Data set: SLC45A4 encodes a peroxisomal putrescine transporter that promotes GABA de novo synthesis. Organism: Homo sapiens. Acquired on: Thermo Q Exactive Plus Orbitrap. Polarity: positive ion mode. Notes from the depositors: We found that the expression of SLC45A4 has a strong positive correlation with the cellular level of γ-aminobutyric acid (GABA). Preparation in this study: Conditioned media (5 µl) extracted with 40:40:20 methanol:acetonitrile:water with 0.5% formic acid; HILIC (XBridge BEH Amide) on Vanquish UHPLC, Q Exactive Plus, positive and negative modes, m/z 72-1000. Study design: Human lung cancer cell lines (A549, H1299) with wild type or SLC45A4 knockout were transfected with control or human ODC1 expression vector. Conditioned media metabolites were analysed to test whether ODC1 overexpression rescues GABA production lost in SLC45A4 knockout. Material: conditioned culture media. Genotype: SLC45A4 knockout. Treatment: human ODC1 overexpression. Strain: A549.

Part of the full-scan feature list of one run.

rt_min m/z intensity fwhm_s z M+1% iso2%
1.34 413.250 4.8e4 4 - - -
1.34 496.340 3.0e5 4 1 30 -
1.34 694.422 2.7e5 5 2 67 -
1.34 741.479 2.4e5 5 1 52 -
1.34 716.435 2.3e5 4 2 57 -
1.34 719.968 2.3e5 5 - - -
1.34 763.994 1.6e5 5 2 53 -
1.34 807.518 1.3e5 3 2 69 -
1.34 522.356 1.2e5 5 - - -
1.34 612.940 8.2e4 3 - - -
1.34 305.157 6.4e4 16 - - -
1.34 199.999 5.5e4 39 - - -
1.34 449.349 5.4e4 4 - - -
1.34 636.418 5.3e4 3 - - -
1.34 592.390 5.2e4 4 - - -
1.35 738.448 1.6e5 4 2 65 -
1.35 230.248 9.7e4 7 - - -
1.35 760.461 8.9e4 4 2 71 -
1.35 512.986 6.8e4 4 - - -
1.35 205.147 6.8e4 11 - - -
1.35 542.337 5.9e4 5 3 98 -
1.35 498.310 5.8e4 4 - - -
1.35 487.298 4.7e4 5 - - -
1.35 194.041 7.7e4 18 - - -
1.35 652.412 7.2e4 13 - - -
1.35 166.098 4.4e4 13 - - -
1.36 323.197 5.1e4 19 - - -
1.36 273.167 1.2e5 9 - - -
1.36 495.314 6.9e4 6 - - -
1.36 351.213 6.8e4 11 - - -
1.36 328.212 6.3e4 13 - - -
1.36 201.997 6.2e4 30 - - -
1.36 548.364 5.8e4 3 - - -
1.36 736.432 4.7e4 4 - - -
1.36 296.170 4.6e4 6 - - -
1.37 388.254 2.9e5 20 1 17 -
1.37 584.858 2.6e5 6 - - -
1.37 206.078 2.5e5 18 - - -
1.37 496.304 2.0e5 6 2 53 -
1.37 474.291 1.6e5 7 2 40 -
1.37 261.131 1.5e5 18 - - -
1.37 416.249 8.9e4 18 - - -
1.37 421.260 8.2e4 7 - - -
1.37 141.005 8.0e4 16 - - -
1.37 443.273 7.0e4 7 - - -
1.37 517.328 5.5e4 2 - - -
1.37 226.144 5.0e4 20 - - -
1.37 460.311 4.9e4 5 - - -
1.37 155.118 4.9e4 13 - - -
1.38 240.152 5.1e4 19 - - -
1.38 163.100 4.8e4 11 - - -
1.38 117.091 4.3e4 5 - - -
1.38 209.138 4.1e4 6 - - -
1.39 452.278 9.4e4 8 2 43 -
1.39 297.217 8.5e4 20 - - -
1.39 98.975 7.7e4 19 - - -
1.39 451.288 7.5e4 7 - - -
1.39 322.213 6.6e4 15 - - -
1.39 345.231 6.4e4 23 - - -
1.39 465.286 6.3e4 4 - - -
1.39 473.301 7.8e4 7 - - -
1.39 234.170 6.8e4 21 - - -
1.39 309.217 5.7e4 22 - - -
1.40 429.275 8.7e4 7 - - -
1.40 648.380 6.7e4 21 - - -
1.40 319.136 6.4e4 17 - - -
1.40 692.406 6.1e4 9 - - -
1.40 289.126 5.8e4 17 - - -
1.40 107.071 5.6e4 37 - - -
1.40 323.040 5.3e4 11 - - -
1.40 183.051 4.2e4 2 - - -
1.40 297.991 7.6e4 10 - - -
1.40 129.139 7.0e4 11 - - -
1.40 188.176 6.0e4 10 - - -
1.40 377.233 5.3e4 5 - - -
1.40 696.437 5.1e4 6 - - -
1.40 657.386 4.4e4 3 - - -
1.41 152.071 4.9e4 14 - - -
1.41 158.012 1.6e5 17 - - -
1.41 245.100 1.2e5 26 - - -
1.41 186.996 6.7e4 14 - - -
1.41 146.019 6.0e4 29 - - -
1.41 183.025 5.8e4 19 - - -
1.41 318.264 5.0e4 13 - - -
1.41 202.144 4.4e4 6 - - -
1.41 223.154 4.1e4 4 - - -
1.42 183.062 1.7e5 17 - - -
1.42 476.307 1.5e5 24 - - -
1.42 206.027 1.3e5 16 - - -
1.42 201.026 1.1e5 15 - - -
1.42 247.004 9.8e4 13 - - -
1.42 608.385 8.9e4 17 - - -
1.42 407.262 6.5e4 6 - - -
1.42 214.997 5.7e4 19 - - -
1.42 270.040 5.4e4 12 - - -
1.42 252.171 5.3e4 19 - - -
1.42 226.165 5.3e4 17 - - -
1.42 240.180 5.0e4 23 - - -
1.43 201.073 1.2e5 38 - - -
1.43 160.181 5.6e4 7 - - -
1.43 178.994 5.4e4 17 - - -
1.43 267.144 5.1e4 22 - - -
1.43 210.019 1.1e5 17 - - -
1.43 250.995 1.1e5 16 - - -
1.43 152.203 8.4e4 9 - - -
1.43 182.026 6.1e4 19 - - -
1.43 97.992 5.0e4 12 - - -
1.43 134.118 4.8e4 15 - - -
1.43 218.108 4.7e4 13 - - -
1.43 121.040 4.1e4 16 - - -
1.44 432.280 1.9e5 24 1 20 -
1.44 372.223 1.3e5 18 - - -
1.44 219.110 1.2e5 17 - - -
1.44 166.054 1.1e5 17 - - -
1.44 564.359 1.1e5 20 - - -
1.44 430.265 7.7e4 10 - - -
1.44 229.013 7.5e4 12 - - -
1.44 256.024 6.9e4 22 - - -
1.44 291.972 6.2e4 10 - - -
1.44 185.165 5.8e4 21 - - -
1.44 138.055 5.6e4 35 - - -
1.44 253.175 4.9e4 5 - - -
1.44 241.973 4.5e4 28 - - -
1.44 199.039 2.8e5 19 - - -
1.44 218.034 1.6e5 17 - - -
1.44 185.021 1.6e5 18 - - -
1.44 128.954 1.1e5 17 - - -
1.44 227.991 8.3e4 38 - - -
1.44 144.102 8.2e4 20 - - -
1.44 339.018 6.2e4 14 - - -
1.44 100.051 5.6e4 20 - - -
1.44 188.128 4.8e4 4 - - -
1.44 141.102 4.1e4 18 - - -
1.45 265.177 1.5e5 20 - - -
1.45 260.044 1.1e5 14 - - -
1.45 154.005 8.0e4 21 - - -
1.45 127.123 7.2e4 24 - - -
1.45 224.128 7.0e4 24 - - -
1.45 257.179 6.2e4 21 - - -
1.45 186.043 4.8e4 11 - - -
1.45 153.103 4.0e4 2 - - -
1.45 169.126 5.7e4 32 - - -
1.46 231.084 1.4e5 29 - - -
1.46 124.024 1.4e5 17 - - -
1.46 157.170 1.2e5 19 - - -
1.46 239.978 1.2e5 27 - - -
1.46 139.018 9.2e4 19 - - -
1.46 156.088 7.7e4 19 - - -
1.46 100.087 7.4e4 24 - - -
1.46 158.996 7.0e4 15 - - -
1.46 223.058 6.8e4 22 - - -
1.46 635.372 5.5e4 8 - - -
1.46 115.062 4.9e4 31 - - -
1.46 490.286 4.8e4 9 - - -
1.46 209.969 4.5e4 8 - - -
1.46 215.223 4.3e4 9 - - -
1.46 76.076 4.1e4 11 - - -
1.46 158.096 4.0e4 5 - - -
1.47 270.155 1.6e5 28 - - -
1.47 275.110 1.3e5 22 - - -
1.47 280.954 1.0e5 18 - - -
1.47 253.128 6.5e4 23 - - -
1.47 177.143 5.8e4 6 - - -
1.47 177.038 5.5e4 14 - - -
1.47 235.018 4.0e4 8 - - -
1.47 262.982 2.0e5 15 - - -
1.47 180.102 1.7e5 24 - - -
1.47 314.181 1.7e5 27 - - -
1.47 105.043 1.0e5 36 - - -
1.47 301.205 6.5e4 18 - - -
1.47 613.359 6.0e4 9 - - -
1.48 358.207 1.3e5 25 - - -
1.48 402.233 9.1e4 21 - - -
1.48 216.028 7.7e4 32 - - -
1.48 116.071 6.7e4 22 - - -
1.48 197.121 6.5e4 35 - - -
1.48 446.260 6.3e4 22 - - -
1.48 249.073 5.1e4 35 - - -
1.49 133.983 2.1e5 19 - - -
1.49 202.056 5.3e4 14 - - -
1.49 195.114 4.8e4 4 - - -
1.49 117.030 4.7e4 15 - - -
1.49 153.103 4.2e4 7 - - -
1.50 188.092 4.5e4 3 - - -
1.50 94.066 4.4e4 26 - - -
1.50 96.056 4.3e4 20 - - -
1.50 591.938 1.4e5 2 - - -
1.50 111.067 5.7e4 32 - - -
1.50 206.067 4.2e4 6 - - -
1.51 103.131 4.9e4 26 - - -
1.52 119.086 4.9e4 34 - - -
1.52 75.100 6.7e4 22 - - -
1.52 200.237 4.3e4 14 - - -
1.53 799.765 6.3e4 10 - - -
1.53 149.081 6.0e4 38 - - -
1.53 235.118 5.3e4 34 - - -
1.53 232.998 4.7e4 4 - - -
1.53 212.992 4.7e4 4 - - -
1.53 176.005 4.4e4 10 - - -
1.53 190.988 4.2e4 7 - - -
1.53 162.907 1.0e5 24 - - -
1.53 595.913 5.5e4 3 - - -
1.53 213.160 4.8e4 4 - - -
1.53 183.051 4.1e4 29 - - -
1.53 282.118 4.1e4 10 - - -
1.53 209.138 4.0e4 9 - - -
1.54 141.113 7.2e4 37 - - -
1.54 560.328 6.4e4 23 - - -
1.54 628.884 4.5e4 5 - - -
1.54 503.294 4.5e4 12 - - -
1.54 160.076 9.5e4 21 - - -
1.54 173.129 5.5e4 20 - - -
1.56 187.058 4.3e4 15 - - -
1.57 224.980 5.1e4 15 - - -
1.57 158.118 4.0e4 26 - - -
1.57 604.354 7.0e4 20 - - -
1.57 663.453 6.0e4 20 - - -
1.57 516.302 5.5e4 21 - - -
1.58 75.045 1.2e5 18 - - -
1.58 178.107 4.9e4 36 - - -
1.58 224.149 4.8e4 32 - - -
1.58 174.113 4.6e4 11 - - -
1.58 341.252 4.5e4 28 - - -
1.58 610.930 7.2e4 13 - - -
1.59 203.068 4.2e4 6 - - -
1.60 158.096 5.1e4 27 - - -
1.60 89.116 6.4e4 25 - - -
1.60 121.065 4.3e4 29 - - -
1.60 233.993 4.2e4 12 - - -
1.60 392.288 4.0e4 11 - - -
1.61 520.333 1.3e5 23 - - -
1.64 205.143 4.8e4 31 - - -
1.64 101.108 4.5e4 10 - - -
1.64 335.181 5.9e4 38 - - -
1.65 159.970 9.9e4 39 - - -
1.65 74.061 8.8e4 32 - - -
1.65 529.922 4.7e4 4 - - -
1.65 191.092 4.0e4 2 - - -
1.65 621.886 4.7e4 5 - - -
1.66 592.890 4.1e4 2 - - -
1.67 354.264 4.4e4 24 - - -
1.67 567.942 2.9e5 5 1 23 -
1.67 586.963 2.8e5 4 - - -
1.67 593.937 2.4e5 4 - - -
1.67 668.822 1.6e5 3 - - -
1.67 617.887 1.5e5 5 - - -
1.67 612.960 1.5e5 3 - - -
1.67 586.932 1.4e5 4 - - -
1.67 556.886 1.3e5 5 - - -
1.67 526.911 6.9e4 5 - - -
1.67 636.908 5.8e4 4 - - -
1.67 930.708 4.5e4 3 - - -
1.67 186.992 4.4e4 4 - - -
1.67 197.001 4.1e4 3 - - -
1.67 630.932 4.0e4 2 - - -
1.68 573.911 2.9e5 5 1 54 -
1.68 478.860 2.3e5 5 - - -
1.68 591.887 2.0e5 5 - - -
1.68 512.895 1.8e5 5 - - -
1.68 509.884 1.8e5 5 - - -
1.68 256.014 1.6e5 18 - - -
1.68 583.932 1.5e5 4 1 36 -
1.68 577.872 1.3e5 5 - - -
1.68 685.849 1.2e5 4 - - -
1.68 587.927 1.0e5 5 - - -
1.68 600.922 1.0e5 5 - - -
1.68 657.944 7.8e4 5 - - -
1.68 631.964 6.6e4 4 - - -
1.68 304.902 6.4e4 4 - - -
1.68 476.866 5.9e4 4 - - -
1.68 583.896 5.4e4 5 - - -
1.68 635.855 5.3e4 2 - - -
1.68 564.890 4.3e4 3 - - -
1.69 401.207 1.4e5 42 1 37 -
1.69 488.395 4.5e4 26 - - -
1.69 200.237 4.1e4 4 - - -
1.70 596.915 7.2e4 5 - - -
1.70 616.917 6.1e4 5 - - -
1.70 551.918 5.0e4 4 - - -
1.70 582.899 5.0e4 5 - - -
1.70 472.275 4.8e4 24 - - -
1.70 345.931 4.6e4 4 - - -
1.70 533.887 1.0e5 5 - - -
1.70 241.148 6.5e4 37 - - -
1.70 479.862 4.6e4 3 - - -
1.74 107.967 2.3e5 28 - - -
1.75 612.941 2.8e5 1 - - -
1.75 214.988 2.7e5 1 - - -
1.75 540.890 2.7e5 1 - - -
1.75 567.941 2.6e5 1 - - -
1.75 593.937 2.3e5 2 - - -
1.75 573.911 2.3e5 2 - - -
1.75 478.859 2.2e5 1 - - -
1.75 586.963 2.1e5 1 - - -
1.75 574.912 2.0e5 2 - - -
1.75 512.895 1.9e5 2 - - -
1.75 591.887 1.7e5 2 - - -
1.75 617.887 1.5e5 2 - - -
1.75 591.938 1.3e5 2 - - -
1.75 495.868 1.3e5 2 - - -
1.75 556.886 1.3e5 2 - - -
1.75 577.872 1.3e5 4 - - -
1.75 509.884 1.1e5 2 - - -
1.78 393.297 4.0e4 18 - - -
1.78 612.941 2.1e5 1 - - -
1.81 254.005 1.4e5 22 - - -
1.82 595.913 9.1e4 4 - - -
1.82 299.110 1.1e5 94 - - -
1.83 365.136 1.7e5 92 - - -
1.85 182.978 1.3e5 23 - - -
1.85 247.034 1.1e5 20 - - -
1.85 269.016 1.0e5 20 - - -
1.85 264.060 9.9e4 23 - - -
1.85 230.989 8.2e4 19 - - -
1.85 338.108 4.0e4 19 - - -
1.85 141.066 4.0e4 16 - - -
1.87 619.882 2.6e5 1 - - -
1.87 270.279 6.3e4 18 - - -
1.87 301.056 5.4e4 20 - - -
1.88 380.254 9.3e4 37 - - -
1.88 207.124 4.7e4 18 - - -
1.88 295.158 4.2e4 17 - - -
1.88 368.264 4.1e4 15 - - -
1.89 261.110 1.6e5 94 - - -
1.89 157.050 8.8e4 94 - - -
1.89 241.095 4.1e4 10 - - -
1.90 249.049 1.7e5 27 - - -
1.90 279.074 9.6e4 18 - - -
1.90 209.173 6.1e4 32 - - -
1.90 220.118 5.3e4 19 - - -
1.90 238.165 5.3e4 246 - - -
1.90 399.178 4.5e4 24 - - -
1.90 316.321 4.2e4 18 - - -
1.91 243.082 6.1e4 17 - - -
1.92 232.023 8.1e4 21 - - -
1.92 215.125 2.7e5 87 1 11 -
1.92 337.105 1.9e5 92 - - -
1.92 281.171 1.3e5 15 - - -
1.92 166.098 7.1e4 22 - - -
1.92 239.089 6.0e4 90 - - -
1.92 129.018 6.0e4 39 - - -
1.92 242.284 4.8e4 11 - - -
1.92 123.081 4.5e4 14 - - -
1.93 274.274 2.0e5 11 - - -
1.93 309.227 8.7e4 41 - - -
1.93 199.073 6.4e4 15 - - -
1.93 204.102 4.3e4 15 - - -
1.94 259.154 1.4e5 94 - - -
1.94 117.091 7.8e4 16 - - -
1.94 270.073 4.9e4 16 - - -
1.94 296.100 1.6e5 21 - - -
1.94 308.279 1.3e5 26 - - -
1.94 237.144 1.1e5 12 - - -
1.94 284.331 1.1e5 8 - - -
1.94 402.117 9.4e4 19 - - -
1.94 194.154 9.3e4 22 - - -
1.94 259.105 8.6e4 17 - - -
1.94 287.100 8.1e4 16 - - -
1.94 206.067 8.0e4 18 - - -
1.94 310.222 7.5e4 25 - - -
1.94 368.425 6.8e4 13 - - -
1.94 264.144 6.1e4 14 - - -
1.94 224.186 6.0e4 42 - - -
1.94 438.379 5.9e4 81 - - -
1.94 403.101 5.6e4 12 - - -
1.94 293.196 5.5e4 20 - - -
1.94 210.185 5.0e4 15 - - -
1.94 424.363 4.9e4 19 - - -
1.94 268.175 4.9e4 25 - - -
1.94 366.139 4.6e4 17 - - -
1.94 256.263 4.6e4 15 - - -
1.94 400.254 4.4e4 19 - - -
1.94 386.074 4.4e4 5 - - -
1.94 452.394 4.2e4 13 - - -
1.94 252.181 4.1e4 11 - - -
1.95 210.170 2.3e5 15 - - -
1.95 385.090 1.8e5 18 - - -
1.95 406.280 1.7e5 13 - - -
1.95 103.087 1.3e5 8 - - -
1.95 304.285 1.3e5 7 - - -
1.95 326.254 8.0e4 44 - - -
1.95 212.164 7.8e4 33 - - -
1.95 243.064 7.0e4 10 - - -
1.95 238.180 6.4e4 39 - - -
1.95 322.186 6.1e4 6 - - -
1.95 327.141 5.9e4 5 - - -
1.95 394.353 5.8e4 88 - - -
1.95 413.250 5.7e4 10 - - -
1.95 482.405 5.5e4 19 - - -
1.95 210.041 5.4e4 17 - - -
1.95 192.138 4.9e4 89 - - -
1.95 396.128 4.7e4 2 - - -
1.95 195.186 4.5e4 16 - - -
1.95 306.264 4.4e4 13 - - -
1.95 302.090 4.4e4 5 - - -
1.96 230.140 1.1e5 6 - - -
1.96 214.253 9.9e4 7 - - -
1.96 185.081 7.0e4 94 - - -
1.96 392.264 6.1e4 13 - - -
1.96 252.189 6.1e4 26 - - -
